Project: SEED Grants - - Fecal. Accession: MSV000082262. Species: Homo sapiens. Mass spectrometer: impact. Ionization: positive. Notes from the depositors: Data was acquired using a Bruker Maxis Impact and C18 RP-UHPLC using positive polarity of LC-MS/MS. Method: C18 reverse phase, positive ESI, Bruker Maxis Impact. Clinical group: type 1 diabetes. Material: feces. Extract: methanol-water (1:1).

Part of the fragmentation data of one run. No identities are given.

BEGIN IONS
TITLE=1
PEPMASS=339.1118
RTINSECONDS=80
105.035 13
137.060 4
139.036 4
147.035 4
163.076 11
181.085 7
197.017 4
258.965 6
337.107 100
339.111 7
END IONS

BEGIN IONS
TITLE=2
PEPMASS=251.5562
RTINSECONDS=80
128.989 9
139.039 31
198.933 15
203.056 10
215.027 15
216.943 16
227.022 19
234.952 100
235.954 9
245.034 11
END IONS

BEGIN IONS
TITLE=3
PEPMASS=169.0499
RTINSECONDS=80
84.960 100
102.970 28
105.034 8
111.008 20
120.980 8
141.057 8
END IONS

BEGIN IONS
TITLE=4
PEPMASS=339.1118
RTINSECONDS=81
105.034 11
139.041 5
163.076 7
240.958 3
258.960 6
303.015 3
308.913 3
323.197 5
337.107 100
339.112 6
END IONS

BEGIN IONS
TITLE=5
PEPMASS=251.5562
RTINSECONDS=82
123.042 14
139.039 19
179.004 8
197.012 8
198.931 20
215.023 17
216.941 9
227.023 10
234.952 100
245.035 11
END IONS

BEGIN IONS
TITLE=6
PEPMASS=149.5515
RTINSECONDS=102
77.038 10
91.053 6
95.050 19
105.035 100
105.068 4
106.048 8
109.053 5
END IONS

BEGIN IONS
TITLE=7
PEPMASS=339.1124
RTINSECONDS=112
105.035 10
163.075 6
192.137 6
234.124 4
235.052 5
258.966 6
262.040 5
290.895 5
337.055 5
337.107 100
END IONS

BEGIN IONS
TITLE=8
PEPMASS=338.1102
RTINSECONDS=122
137.060 20
197.014 24
206.118 15
215.029 16
258.966 23
285.068 15
294.920 55
308.911 14
312.931 47
338.109 100
END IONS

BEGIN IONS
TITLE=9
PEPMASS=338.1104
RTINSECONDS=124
137.060 21
215.022 18
234.129 13
258.968 16
276.909 20
294.919 34
312.928 18
314.930 13
336.187 11
338.112 100
END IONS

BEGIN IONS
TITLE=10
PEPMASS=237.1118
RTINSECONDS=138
105.035 37
149.062 11
174.990 8
181.052 7
193.135 10
198.932 11
215.025 10
216.942 13
219.076 9
234.952 100
END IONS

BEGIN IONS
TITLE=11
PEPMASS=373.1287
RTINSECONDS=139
105.033 14
123.045 12
149.061 100
151.040 65
163.039 10
181.050 16
193.138 10
214.145 14
303.089 33
354.886 15
END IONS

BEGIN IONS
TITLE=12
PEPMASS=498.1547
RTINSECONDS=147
153.056 16
170.058 8
185.083 100
186.086 13
197.082 10
209.083 7
227.095 7
251.130 13
317.090 7
337.107 5
END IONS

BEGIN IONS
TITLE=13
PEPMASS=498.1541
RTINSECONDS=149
153.056 23
154.063 8
170.057 6
185.083 100
186.086 9
197.084 6
209.084 8
227.094 7
251.128 8
317.086 7
END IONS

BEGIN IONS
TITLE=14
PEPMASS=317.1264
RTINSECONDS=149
105.034 40
106.037 5
149.062 100
150.064 8
167.072 8
178.064 7
182.059 15
185.081 5
194.058 14
197.082 12
END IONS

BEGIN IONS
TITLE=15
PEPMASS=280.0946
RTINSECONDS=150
92.050 38
108.045 62
122.072 8
124.088 100
125.090 9
153.056 7
156.013 52
186.035 15
204.046 58
213.116 20
END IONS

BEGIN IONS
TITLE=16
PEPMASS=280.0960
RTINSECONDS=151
92.050 37
108.045 64
122.072 9
124.088 100
125.091 10
156.013 47
186.035 14
204.046 59
205.048 7
213.116 19
END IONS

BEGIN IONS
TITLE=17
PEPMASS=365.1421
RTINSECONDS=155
207.056 6
217.041 5
223.031 6
235.051 7
241.040 13
305.160 32
347.170 8
353.063 6
363.167 100
365.146 22
END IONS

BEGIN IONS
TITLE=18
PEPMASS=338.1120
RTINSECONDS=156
105.034 24
107.049 22
169.021 24
215.065 30
217.079 31
225.044 28
241.038 42
261.064 36
336.190 37
338.111 100
END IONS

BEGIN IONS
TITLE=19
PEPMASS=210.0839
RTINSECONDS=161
95.050 16
105.035 48
138.965 19
149.062 25
151.065 92
156.976 43
164.069 11
174.987 100
184.972 18
208.135 51
END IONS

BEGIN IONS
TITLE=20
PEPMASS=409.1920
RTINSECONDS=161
229.122 8
321.104 7
325.136 10
339.115 11
343.146 17
361.157 5
391.198 53
392.199 12
407.194 24
409.193 100
END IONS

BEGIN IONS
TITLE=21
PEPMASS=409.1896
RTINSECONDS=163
203.055 9
229.123 10
295.089 3
321.105 5
323.122 3
339.117 11
391.199 23
392.200 4
407.193 14
409.190 100
END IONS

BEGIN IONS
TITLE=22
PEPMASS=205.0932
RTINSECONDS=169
119.003 49
121.065 54
139.053 46
145.020 48
161.066 65
163.030 100
169.018 43
181.040 88
187.010 60
189.045 46
END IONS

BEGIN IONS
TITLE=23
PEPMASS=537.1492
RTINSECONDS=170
205.020 21
223.031 60
224.034 7
241.041 100
242.044 10
259.052 16
371.085 30
372.088 6
389.095 26
390.099 5
END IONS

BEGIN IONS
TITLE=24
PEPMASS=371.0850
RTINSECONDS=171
187.010 11
205.020 38
206.022 4
215.061 3
223.031 88
224.034 8
241.042 100
242.045 10
259.052 12
321.074 9
END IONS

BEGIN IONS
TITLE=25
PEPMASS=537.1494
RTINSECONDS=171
205.020 22
223.031 62
224.034 7
241.042 100
242.045 11
259.052 17
371.085 29
372.089 6
389.096 26
390.099 5
END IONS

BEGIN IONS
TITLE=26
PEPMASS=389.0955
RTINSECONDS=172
121.066 44
137.098 26
149.059 15
205.020 14
220.992 54
223.031 76
239.004 100
241.041 72
321.075 27
351.035 31
END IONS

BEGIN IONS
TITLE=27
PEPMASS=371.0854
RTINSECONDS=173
187.009 11
205.020 38
206.025 4
223.031 89
224.034 8
241.042 100
242.045 10
259.052 13
321.075 9
369.194 4
END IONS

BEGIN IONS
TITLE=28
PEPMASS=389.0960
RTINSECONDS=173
121.065 40
149.062 18
205.019 26
220.993 60
223.030 72
239.003 100
240.004 16
241.041 86
321.074 22
351.034 33
END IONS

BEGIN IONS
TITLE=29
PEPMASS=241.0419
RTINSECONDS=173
109.077 6
110.085 22
123.093 13
124.100 4
193.172 14
221.168 100
222.171 14
239.131 5
239.179 60
241.043 3
END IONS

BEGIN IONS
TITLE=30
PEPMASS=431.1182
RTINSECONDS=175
149.061 4
187.009 4
205.021 25
223.031 58
224.035 7
241.042 100
242.045 11
259.052 16
265.054 6
283.064 18
END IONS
